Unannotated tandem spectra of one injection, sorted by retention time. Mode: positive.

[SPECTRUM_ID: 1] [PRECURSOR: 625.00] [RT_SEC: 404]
#m/z  rel_int
114.092  158
149.024  186
207.066  294
229.048  110
265.108  201
268.207  119
272.238  123
284.237  105
287.173  214
401.095  123
407.111  622
447.293  999
448.296  216
523.335  303
END

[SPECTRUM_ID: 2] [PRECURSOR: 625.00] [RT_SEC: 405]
#m/z  rel_int
114.091  136
149.024  178
207.066  272
265.108  204
266.193  123
268.207  135
272.238  119
287.173  522
288.177  105
331.236  120
407.111  399
447.293  999
448.297  205
523.335  138
END

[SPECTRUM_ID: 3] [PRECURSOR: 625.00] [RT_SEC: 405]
#m/z  rel_int
114.091  146
149.024  194
207.066  291
265.108  251
266.192  152
268.207  154
272.237  139
287.173  949
288.176  166
331.236  126
407.111  274
447.293  999
448.296  213
511.158  137
END

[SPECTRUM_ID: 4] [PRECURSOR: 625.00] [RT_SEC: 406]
#m/z  rel_int
114.092  118
149.024  301
207.066  310
265.108  439
266.193  144
268.207  146
272.238  133
287.174  999
288.177  167
407.111  149
447.293  802
448.297  184
511.158  677
512.162  179
END

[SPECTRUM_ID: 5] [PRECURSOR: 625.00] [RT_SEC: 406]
#m/z  rel_int
114.092  49
149.024  247
207.065  214
265.108  438
266.111  61
266.193  55
268.207  51
272.238  49
287.173  327
288.177  52
447.293  270
448.296  54
511.158  999
512.161  254
END

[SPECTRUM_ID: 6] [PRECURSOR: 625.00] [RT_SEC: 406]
#m/z  rel_int
114.092  47
149.024  505
189.055  48
207.066  373
265.108  917
266.111  139
266.193  49
272.238  47
287.090  80
287.174  171
447.293  209
511.157  999
512.161  226
527.132  72
END

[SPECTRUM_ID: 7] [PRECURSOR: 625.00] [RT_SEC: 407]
#m/z  rel_int
149.024  333
150.027  27
189.055  27
207.066  227
208.069  27
265.108  559
266.111  90
287.090  51
287.173  28
447.293  68
511.158  999
512.162  220
513.166  38
527.132  50
END

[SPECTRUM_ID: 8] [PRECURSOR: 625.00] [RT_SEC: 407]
#m/z  rel_int
149.024  279
150.027  24
189.055  24
207.066  191
208.069  24
247.058  20
265.108  409
266.112  53
287.090  44
447.293  34
511.158  999
512.162  260
513.165  37
527.132  46
END

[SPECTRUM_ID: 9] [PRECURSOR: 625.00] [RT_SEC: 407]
#m/z  rel_int
149.024  226
150.027  20
189.055  19
207.066  156
208.069  18
247.058  17
265.108  391
266.110  44
287.090  35
447.294  18
511.158  999
512.162  236
513.164  36
527.132  37
END

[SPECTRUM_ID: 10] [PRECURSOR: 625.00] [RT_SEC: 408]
#m/z  rel_int
149.024  202
150.027  18
189.055  16
207.066  141
208.069  17
247.058  15
265.108  387
266.112  45
287.089  32
453.115  13
511.158  999
512.161  245
513.167  47
527.132  33
END

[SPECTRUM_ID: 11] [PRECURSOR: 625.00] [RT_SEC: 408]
#m/z  rel_int
149.024  179
150.027  15
189.055  14
207.066  134
208.069  15
265.108  290
266.111  48
269.093  18
287.090  28
453.116  16
511.158  999
512.162  225
513.164  40
527.132  29
END

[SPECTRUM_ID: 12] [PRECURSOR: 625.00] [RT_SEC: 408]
#m/z  rel_int
149.024  182
207.066  153
208.069  18
247.059  17
265.108  298
266.111  46
269.093  22
287.090  29
305.100  16
453.116  27
511.158  999
512.163  248
513.167  47
527.132  30
END

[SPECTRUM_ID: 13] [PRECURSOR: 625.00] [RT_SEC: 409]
#m/z  rel_int
149.024  198
207.065  194
208.069  23
247.058  21
265.108  304
266.111  47
269.093  18
287.090  30
305.100  28
453.116  43
511.158  999
512.163  239
513.163  39
527.132  31
END

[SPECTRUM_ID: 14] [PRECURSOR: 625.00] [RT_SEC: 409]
#m/z  rel_int
149.024  230
201.053  21
207.065  250
208.069  30
247.059  28
265.107  326
266.111  53
287.089  36
305.099  41
453.115  58
511.158  999
512.162  221
513.162  32
527.131  35
END

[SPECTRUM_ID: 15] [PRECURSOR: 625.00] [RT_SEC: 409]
#m/z  rel_int
149.024  225
201.053  24
207.066  250
208.069  31
247.058  28
265.108  320
266.111  48
287.089  34
305.100  43
453.116  61
511.157  999
512.161  239
513.164  43
527.132  35
END

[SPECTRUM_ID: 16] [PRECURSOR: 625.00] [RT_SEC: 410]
#m/z  rel_int
149.024  217
201.053  23
207.066  243
208.069  29
247.059  27
265.107  305
266.111  47
287.089  33
305.099  43
453.115  59
511.157  999
512.162  241
513.164  41
527.132  34
END

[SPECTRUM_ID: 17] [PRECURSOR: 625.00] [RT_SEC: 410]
#m/z  rel_int
149.024  198
201.052  19
207.066  223
208.069  26
247.059  26
265.108  274
266.111  43
287.090  30
305.100  39
453.116  53
511.158  999
512.160  244
513.165  43
527.132  28
END

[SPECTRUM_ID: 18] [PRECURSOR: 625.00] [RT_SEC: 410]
#m/z  rel_int
149.024  171
201.050  16
207.066  209
208.069  25
247.059  23
265.108  242
266.111  36
287.090  26
305.100  36
453.116  50
511.158  999
512.162  248
513.164  39
527.132  27
END

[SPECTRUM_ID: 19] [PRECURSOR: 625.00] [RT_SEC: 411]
#m/z  rel_int
149.024  174
207.066  216
208.069  27
240.232  37
247.058  25
265.108  228
266.111  33
287.089  26
305.100  36
453.116  57
511.158  999
512.161  235
513.163  36
527.132  27
END

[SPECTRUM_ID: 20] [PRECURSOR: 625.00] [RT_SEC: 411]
#m/z  rel_int
149.024  228
207.066  280
208.069  34
240.233  83
247.059  30
265.108  261
266.111  40
287.090  30
305.100  45
453.116  102
511.158  999
512.161  242
513.164  32
527.132  31
END

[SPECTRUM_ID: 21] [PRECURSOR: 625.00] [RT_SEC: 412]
#m/z  rel_int
149.024  368
189.055  70
207.066  375
240.233  114
265.108  312
274.274  59
297.040  98
305.100  52
355.081  80
413.124  51
453.115  244
454.119  56
511.158  999
512.161  239
END

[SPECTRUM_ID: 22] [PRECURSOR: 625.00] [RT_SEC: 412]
#m/z  rel_int
121.029  66
149.024  531
189.055  152
207.066  467
240.233  95
265.108  366
274.275  109
297.040  238
355.082  188
413.124  115
453.116  466
454.119  113
511.158  999
512.161  214
END

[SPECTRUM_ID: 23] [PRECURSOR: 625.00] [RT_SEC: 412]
#m/z  rel_int
121.029  93
149.024  630
189.055  221
207.066  480
208.069  63
265.108  338
274.274  142
297.040  361
355.081  289
413.123  179
453.116  473
454.120  98
511.158  999
512.162  222
END

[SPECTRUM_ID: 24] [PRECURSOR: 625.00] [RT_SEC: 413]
#m/z  rel_int
121.029  138
149.024  934
189.055  314
207.066  561
265.108  349
274.275  180
297.040  513
298.044  90
355.082  408
413.124  253
453.117  899
454.119  179
511.158  999
512.162  231
END

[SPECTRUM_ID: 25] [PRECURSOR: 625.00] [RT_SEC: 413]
#m/z  rel_int
121.029  118
149.024  879
189.055  272
207.066  439
265.108  215
274.275  125
297.040  457
298.043  80
355.082  366
413.124  231
453.116  999
454.121  218
511.158  416
512.161  108
END

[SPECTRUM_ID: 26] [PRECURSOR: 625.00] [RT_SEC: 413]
#m/z  rel_int
121.029  100
149.024  781
189.055  210
207.066  348
265.108  149
274.275  70
297.040  376
298.044  65
327.142  69
355.082  307
413.124  198
453.116  999
454.120  205
511.158  239
END

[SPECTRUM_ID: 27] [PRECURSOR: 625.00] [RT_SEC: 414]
#m/z  rel_int
121.029  84
149.024  700
189.055  166
207.066  308
265.108  120
297.040  310
298.043  51
327.142  87
355.082  254
356.085  51
413.124  168
453.116  999
454.120  231
511.158  205
END

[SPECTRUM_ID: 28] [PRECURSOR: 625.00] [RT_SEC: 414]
#m/z  rel_int
121.029  131
149.024  855
189.055  245
207.066  597
265.108  244
297.040  473
327.142  289
355.082  394
413.124  262
453.116  999
454.119  261
475.098  88
511.158  554
512.161  141
END

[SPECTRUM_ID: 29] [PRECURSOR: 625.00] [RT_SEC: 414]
#m/z  rel_int
121.029  133
149.024  950
189.055  235
207.066  734
240.233  145
265.108  341
297.040  429
327.142  656
355.082  370
413.124  243
453.116  999
454.119  234
511.158  948
512.162  249
END

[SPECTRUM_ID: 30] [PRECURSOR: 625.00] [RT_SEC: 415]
#m/z  rel_int
149.024  949
189.055  227
207.066  731
240.233  236
265.108  359
297.040  402
327.142  989
328.145  178
355.081  338
413.123  222
453.116  977
454.119  229
511.158  999
512.161  266
END

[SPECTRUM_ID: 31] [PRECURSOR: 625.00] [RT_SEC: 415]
#m/z  rel_int
149.024  933
189.055  248
207.066  623
240.233  264
265.108  288
297.040  433
327.143  999
328.145  202
355.082  352
413.124  233
453.116  979
454.119  231
511.158  700
512.162  183
END

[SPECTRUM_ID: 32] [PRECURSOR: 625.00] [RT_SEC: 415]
#m/z  rel_int
121.029  166
149.024  918
189.055  256
207.066  523
240.233  306
265.108  234
297.040  464
327.143  903
328.146  183
355.082  379
413.124  246
453.116  999
454.120  247
511.158  390
END

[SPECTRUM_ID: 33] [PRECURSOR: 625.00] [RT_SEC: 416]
#m/z  rel_int
121.029  156
149.024  837
189.055  235
207.066  441
240.233  435
265.108  178
297.040  426
327.142  786
328.145  138
355.082  357
413.124  229
453.116  999
454.119  253
511.158  177
END

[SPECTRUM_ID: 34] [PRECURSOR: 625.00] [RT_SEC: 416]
#m/z  rel_int
121.029  146
149.024  802
189.055  218
207.065  414
240.233  746
241.236  126
265.108  157
297.040  391
327.142  687
328.145  111
355.082  338
413.124  228
453.116  999
454.119  249
END

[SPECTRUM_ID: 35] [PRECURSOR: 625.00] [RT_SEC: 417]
#m/z  rel_int
121.029  130
149.024  710
189.055  185
207.066  374
240.233  999
241.236  184
265.108  140
297.040  334
327.142  457
355.081  293
413.123  200
453.116  942
454.119  225
475.098  93
END

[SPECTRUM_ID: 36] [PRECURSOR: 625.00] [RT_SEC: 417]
#m/z  rel_int
121.029  119
149.024  658
189.055  151
207.066  352
240.233  999
241.236  181
265.108  126
297.040  290
327.142  203
355.082  257
413.123  176
453.116  878
454.119  205
475.098  77
END

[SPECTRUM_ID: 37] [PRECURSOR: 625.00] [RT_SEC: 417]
#m/z  rel_int
121.029  130
149.024  747
189.055  175
207.066  407
240.233  879
241.236  149
265.108  144
297.040  318
327.142  86
355.082  282
413.123  201
453.116  999
454.119  237
475.098  85
END

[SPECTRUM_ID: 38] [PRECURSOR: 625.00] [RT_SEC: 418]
#m/z  rel_int
121.029  133
149.024  730
189.055  160
207.066  407
240.233  561
241.236  97
265.107  149
297.040  312
355.082  280
413.124  207
425.158  106
453.116  999
454.120  225
475.098  83
END

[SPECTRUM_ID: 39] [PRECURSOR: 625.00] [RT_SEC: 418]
#m/z  rel_int
121.029  126
149.024  733
189.055  160
207.066  443
225.197  99
229.048  88
240.233  365
265.107  170
297.040  299
355.082  280
413.124  216
425.158  192
453.116  999
454.120  216
END

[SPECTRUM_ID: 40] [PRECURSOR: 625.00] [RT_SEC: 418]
#m/z  rel_int
100.112  170
149.024  854
189.055  185
207.066  560
225.197  338
240.233  300
265.107  258
297.040  306
339.158  163
355.082  309
413.123  255
425.158  345
453.116  999
454.119  217
END

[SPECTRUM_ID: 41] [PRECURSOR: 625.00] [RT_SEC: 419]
#m/z  rel_int
100.113  410
143.118  285
149.024  999
207.066  773
225.197  854
229.048  311
240.233  274
265.108  388
297.040  284
339.157  456
355.082  302
413.124  326
425.158  489
453.116  818
END

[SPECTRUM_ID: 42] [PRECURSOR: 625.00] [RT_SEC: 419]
#m/z  rel_int
100.112  490
143.118  351
149.024  708
201.050  276
207.066  772
225.197  999
229.048  356
265.108  436
268.207  295
284.237  260
339.157  550
413.123  300
425.158  322
453.116  365
END

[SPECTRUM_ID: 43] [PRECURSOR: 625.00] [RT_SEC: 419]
#m/z  rel_int
100.113  502
143.118  300
149.024  797
172.076  413
201.051  373
207.066  991
225.197  999
229.048  493
265.108  601
268.207  363
272.238  313
284.238  355
339.157  574
413.124  466
END

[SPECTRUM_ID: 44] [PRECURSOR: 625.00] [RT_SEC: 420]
#m/z  rel_int
149.024  789
172.076  371
201.050  300
207.066  999
225.196  310
229.047  407
265.108  730
268.206  259
272.238  302
284.237  316
322.142  256
355.081  362
413.123  765
587.176  254
END

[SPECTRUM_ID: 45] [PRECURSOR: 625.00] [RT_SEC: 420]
#m/z  rel_int
149.024  719
189.056  201
201.049  249
207.066  999
229.048  348
265.108  740
268.207  203
272.238  239
284.238  294
355.082  363
413.124  797
425.158  259
569.223  215
587.177  260
END

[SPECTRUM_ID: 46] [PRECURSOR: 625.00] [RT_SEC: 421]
#m/z  rel_int
149.024  725
201.048  232
207.066  999
229.048  341
265.108  733
268.207  192
272.238  249
279.094  200
284.237  293
355.081  326
413.123  756
425.158  312
587.176  279
599.211  221
END

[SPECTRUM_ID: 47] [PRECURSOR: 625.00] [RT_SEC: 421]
#m/z  rel_int
84.960  232
149.024  739
201.047  246
207.065  999
229.048  292
265.108  741
272.239  282
284.237  319
355.081  287
395.168  221
413.123  678
425.159  370
511.157  238
599.211  295
END

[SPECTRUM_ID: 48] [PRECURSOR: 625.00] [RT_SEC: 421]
#m/z  rel_int
149.024  780
207.066  999
229.048  292
265.108  733
270.241  302
272.238  294
279.094  252
284.237  342
286.252  239
395.169  469
413.124  592
425.158  309
511.157  362
599.210  357
END

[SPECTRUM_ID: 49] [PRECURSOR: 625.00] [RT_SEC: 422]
#m/z  rel_int
116.071  663
149.024  683
207.066  972
229.048  270
265.108  643
270.242  999
272.240  263
284.238  310
330.264  466
395.168  608
413.123  497
488.258  240
511.158  448
599.211  423
END

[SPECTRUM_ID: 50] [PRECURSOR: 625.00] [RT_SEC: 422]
#m/z  rel_int
116.071  634
149.024  316
207.066  416
229.048  141
265.108  285
270.243  999
271.246  154
284.237  138
330.264  460
395.168  277
413.124  259
429.189  128
511.157  157
599.210  183
END

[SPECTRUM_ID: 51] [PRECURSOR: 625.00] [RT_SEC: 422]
#m/z  rel_int
116.071  628
149.024  227
207.065  307
240.233  815
241.236  149
265.108  199
270.243  999
271.246  171
330.264  521
395.168  144
413.124  200
429.188  119
445.270  141
599.211  133
END

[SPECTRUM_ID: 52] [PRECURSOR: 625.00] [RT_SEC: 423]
#m/z  rel_int
116.071  666
149.023  183
206.046  369
207.065  290
240.234  995
241.238  188
265.107  178
270.242  987
271.246  172
330.264  513
413.123  189
423.288  755
445.270  999
446.273  231
END

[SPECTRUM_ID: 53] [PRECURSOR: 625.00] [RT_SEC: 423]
#m/z  rel_int
116.071  48
183.175  52
206.046  142
240.233  999
241.237  155
270.243  73
307.272  51
330.264  38
423.289  89
424.289  31
445.270  391
446.273  88
447.267  32
461.241  31
END

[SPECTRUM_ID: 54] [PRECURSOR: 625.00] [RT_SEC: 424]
#m/z  rel_int
183.175  23
206.046  48
240.232  999
241.236  160
242.240  11
307.272  16
423.289  174
424.290  39
425.291  10
445.270  123
446.274  25
END

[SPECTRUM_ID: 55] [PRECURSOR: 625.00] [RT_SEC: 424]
#m/z  rel_int
183.175  15
206.046  26
240.233  999
241.236  163
242.238  12
423.289  284
424.292  61
425.290  20
445.271  63
446.273  15
END

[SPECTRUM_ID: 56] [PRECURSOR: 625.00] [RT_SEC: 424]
#m/z  rel_int
183.174  13
206.046  21
240.232  999
241.236  168
242.239  13
423.288  355
424.291  77
425.288  20
445.270  51
446.273  11
END

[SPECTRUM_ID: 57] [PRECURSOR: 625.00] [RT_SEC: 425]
#m/z  rel_int
183.174  13
206.046  22
240.232  999
241.236  170
242.239  16
423.289  379
424.292  80
425.289  23
445.270  54
446.273  12
END

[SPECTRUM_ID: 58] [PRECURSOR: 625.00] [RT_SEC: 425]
#m/z  rel_int
183.175  12
206.046  23
240.233  999
241.236  165
242.238  12
423.289  302
424.292  62
425.292  18
445.271  61
446.274  14
END

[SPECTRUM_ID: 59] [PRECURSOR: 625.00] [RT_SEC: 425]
#m/z  rel_int
206.046  23
240.233  999
241.236  165
242.239  14
423.289  226
424.293  49
425.288  12
445.270  65
446.274  14
581.340  16
END

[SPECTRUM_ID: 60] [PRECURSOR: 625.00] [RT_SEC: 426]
#m/z  rel_int
149.023  79
206.046  46
207.066  92
240.233  999
241.236  166
265.108  119
423.289  95
445.270  139
499.338  46
509.142  110
511.157  64
560.247  54
581.341  293
582.344  87
END

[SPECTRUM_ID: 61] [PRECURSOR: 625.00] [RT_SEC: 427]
#m/z  rel_int
149.024  185
207.065  228
240.233  999
241.236  158
265.108  265
286.253  87
339.157  169
445.269  130
509.142  179
511.157  159
560.247  122
565.191  97
581.340  281
587.171  118
END

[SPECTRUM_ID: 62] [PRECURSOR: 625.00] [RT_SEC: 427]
#m/z  rel_int
149.023  323
207.065  399
240.233  999
241.236  155
265.107  481
286.254  176
339.156  361
429.189  176
509.142  231
511.157  394
560.248  231
565.190  163
581.340  164
587.172  197
END

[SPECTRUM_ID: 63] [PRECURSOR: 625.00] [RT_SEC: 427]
#m/z  rel_int
149.024  518
207.066  684
240.233  999
265.107  819
286.253  269
335.185  177
339.157  539
429.188  205
451.100  183
509.142  270
511.158  716
560.247  371
565.190  175
587.172  216
END

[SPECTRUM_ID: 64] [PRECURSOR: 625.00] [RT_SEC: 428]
#m/z  rel_int
149.024  651
201.048  178
207.066  841
229.047  222
240.233  982
265.108  999
286.254  316
339.157  480
429.189  177
451.100  233
509.142  383
511.158  896
512.161  232
560.247  460
END

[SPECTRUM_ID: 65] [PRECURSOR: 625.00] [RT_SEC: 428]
#m/z  rel_int
149.024  618
201.047  188
207.066  867
229.047  233
240.233  787
265.107  999
284.236  190
286.253  312
339.157  289
509.142  369
511.158  802
512.162  209
532.285  204
560.247  457
END

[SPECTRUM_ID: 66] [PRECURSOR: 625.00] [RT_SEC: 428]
#m/z  rel_int
149.024  673
201.048  223
207.066  856
229.048  266
240.232  687
265.107  999
279.093  235
286.253  342
425.158  281
509.141  344
511.157  690
519.184  252
532.286  228
560.247  431
END

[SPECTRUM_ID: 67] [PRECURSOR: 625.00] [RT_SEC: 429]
#m/z  rel_int
149.023  640
201.047  218
207.066  844
229.048  255
240.233  647
265.107  999
286.252  300
311.147  222
425.158  319
509.142  276
511.157  550
519.185  314
560.247  357
569.200  317
END

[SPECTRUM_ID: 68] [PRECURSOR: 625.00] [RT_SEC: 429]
#m/z  rel_int
84.960  230
149.023  636
207.065  940
229.048  255
240.232  574
265.107  999
279.094  261
286.253  363
395.168  226
425.158  307
511.156  502
519.185  374
560.247  314
569.199  518
END

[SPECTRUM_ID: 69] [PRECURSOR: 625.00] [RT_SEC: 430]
#m/z  rel_int
149.024  615
201.048  271
207.066  895
240.232  537
254.191  268
265.107  999
279.094  283
286.253  406
339.156  262
425.158  285
511.158  515
519.185  460
560.247  306
569.200  621
END

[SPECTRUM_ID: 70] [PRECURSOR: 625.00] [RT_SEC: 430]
#m/z  rel_int
84.960  275
149.023  699
201.047  291
207.065  927
229.048  291
240.233  572
254.191  282
265.107  999
286.253  412
339.156  326
511.157  522
519.183  525
560.248  300
569.199  565
END

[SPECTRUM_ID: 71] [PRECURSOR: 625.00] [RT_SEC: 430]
#m/z  rel_int
84.960  272
149.024  679
201.047  271
207.066  944
229.048  296
240.233  662
265.108  999
279.094  275
286.252  396
339.156  322
511.158  508
519.184  591
560.248  243
569.200  420
END

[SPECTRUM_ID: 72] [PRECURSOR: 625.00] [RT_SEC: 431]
#m/z  rel_int
84.960  247
149.024  581
201.047  249
207.066  832
229.047  303
240.232  999
265.108  807
279.094  266
286.253  348
296.331  308
339.156  267
353.156  276
511.157  359
519.184  646
END

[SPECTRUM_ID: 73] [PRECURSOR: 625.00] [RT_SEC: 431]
#m/z  rel_int
149.024  348
201.047  148
207.065  484
229.048  193
240.233  999
241.235  146
265.108  426
279.094  157
286.253  211
296.331  524
353.156  200
511.156  164
519.184  391
553.131  180
END

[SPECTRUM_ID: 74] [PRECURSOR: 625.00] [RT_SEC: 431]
#m/z  rel_int
149.024  263
207.066  376
229.047  147
240.233  999
241.236  147
265.108  316
286.253  145
296.332  660
297.335  128
313.358  158
331.152  119
353.155  156
519.184  285
553.130  160
END

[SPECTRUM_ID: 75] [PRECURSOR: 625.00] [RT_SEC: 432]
#m/z  rel_int
149.024  289
207.066  400
214.254  187
240.233  999
241.236  145
265.107  305
286.253  180
296.332  809
297.335  159
313.358  211
331.152  194
519.185  346
539.212  164
553.131  181
END

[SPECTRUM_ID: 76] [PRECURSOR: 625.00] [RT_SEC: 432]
#m/z  rel_int
149.024  379
201.049  221
207.066  527
214.253  514
240.232  970
265.107  386
286.253  250
296.331  999
297.334  189
313.358  256
331.152  310
519.183  512
539.212  248
553.131  214
END

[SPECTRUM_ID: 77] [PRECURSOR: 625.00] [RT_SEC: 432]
#m/z  rel_int
149.024  509
201.051  306
207.066  679
214.253  998
240.233  778
265.108  493
286.253  337
296.331  999
313.358  245
331.153  360
511.159  366
519.184  682
539.212  343
553.130  225
END

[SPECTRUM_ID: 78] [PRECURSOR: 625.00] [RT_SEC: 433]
#m/z  rel_int
149.023  433
201.050  273
207.066  586
214.253  999
240.232  369
265.107  407
286.253  311
296.331  665
331.153  218
511.157  491
513.266  359
519.184  620
539.211  300
553.131  214
END

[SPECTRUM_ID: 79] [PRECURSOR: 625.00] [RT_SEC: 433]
#m/z  rel_int
72.081  270
84.960  440
149.024  360
201.051  247
207.066  501
214.254  999
240.233  210
265.108  339
286.254  274
296.332  433
511.159  498
513.268  425
519.186  528
539.215  220
END

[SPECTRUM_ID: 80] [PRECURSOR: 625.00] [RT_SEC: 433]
#m/z  rel_int
149.024  769
201.048  387
207.066  900
214.253  877
265.107  680
279.093  277
279.134  435
286.253  487
296.332  557
298.253  367
511.158  908
513.267  800
519.184  999
539.328  297
END

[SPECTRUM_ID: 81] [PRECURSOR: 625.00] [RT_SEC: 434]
#m/z  rel_int
149.024  672
207.065  921
214.253  586
265.107  742
279.134  702
286.253  498
299.183  596
423.362  721
441.372  857
511.158  809
513.266  603
519.183  999
599.394  436
607.311  404
END

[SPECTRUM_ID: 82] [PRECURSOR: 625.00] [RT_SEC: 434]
#m/z  rel_int
149.024  290
207.065  405
265.107  379
279.134  330
286.253  236
299.183  492
423.362  785
424.365  233
441.372  999
442.376  291
491.239  316
519.184  434
599.393  443
609.157  320
END

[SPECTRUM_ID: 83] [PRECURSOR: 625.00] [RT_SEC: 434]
#m/z  rel_int
149.024  198
207.066  285
265.107  279
299.183  437
423.362  806
424.365  234
441.372  999
442.376  319
491.240  288
519.183  279
569.200  178
599.393  473
609.157  436
617.404  206
END

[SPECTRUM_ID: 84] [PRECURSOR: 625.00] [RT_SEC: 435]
#m/z  rel_int
149.024  186
207.065  277
265.107  286
299.183  441
423.362  811
424.365  239
441.372  999
442.376  298
491.240  312
519.184  262
569.200  202
599.393  477
609.157  583
617.404  213
END

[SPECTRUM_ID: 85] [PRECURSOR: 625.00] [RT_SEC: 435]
#m/z  rel_int
149.024  282
172.170  272
207.065  378
265.107  431
299.183  485
423.362  804
424.366  260
441.372  999
442.375  304
491.240  367
519.184  339
569.200  385
599.394  478
609.157  816
END

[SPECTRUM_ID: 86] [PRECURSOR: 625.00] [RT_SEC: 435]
#m/z  rel_int
149.024  418
172.170  308
207.065  553
254.191  290
265.108  631
286.254  359
299.183  420
423.362  664
441.372  820
491.240  365
519.184  403
569.201  736
599.395  394
609.157  999
END

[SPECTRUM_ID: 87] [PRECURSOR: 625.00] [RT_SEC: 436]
#m/z  rel_int
149.024  493
207.065  680
236.143  312
254.191  356
265.108  736
286.253  379
423.361  330
441.372  389
511.157  685
519.184  384
569.200  999
569.259  339
609.157  965
610.161  284
END

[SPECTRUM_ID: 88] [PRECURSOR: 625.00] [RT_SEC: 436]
#m/z  rel_int
149.023  529
207.066  702
230.248  588
236.143  321
254.191  271
265.108  633
286.253  332
511.157  999
512.161  246
519.183  284
569.201  911
569.257  434
570.204  252
609.158  818
END

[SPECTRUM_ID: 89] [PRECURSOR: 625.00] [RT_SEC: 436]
#m/z  rel_int
149.024  439
207.066  602
230.248  855
236.143  231
242.285  249
265.108  489
279.135  233
286.253  270
431.260  241
511.157  999
512.162  245
569.200  573
569.258  327
609.158  619
END

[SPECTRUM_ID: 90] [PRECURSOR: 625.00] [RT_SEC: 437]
#m/z  rel_int
149.024  390
207.066  511
219.187  229
230.248  877
242.285  388
265.108  410
279.134  525
431.260  239
495.126  264
511.157  999
512.161  248
569.200  455
581.339  270
609.158  480
END

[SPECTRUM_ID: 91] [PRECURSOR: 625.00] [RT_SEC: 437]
#m/z  rel_int
149.023  410
207.066  490
230.248  682
242.284  435
265.108  390
279.134  999
349.154  276
424.187  240
431.260  295
495.126  466
511.157  999
569.202  457
581.340  587
609.158  447
END

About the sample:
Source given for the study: cover crops
Material: root exudate
Setting: hydroponic
Method: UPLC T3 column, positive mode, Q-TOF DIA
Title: CoverCrop RootExudates LCMS/MS DIA
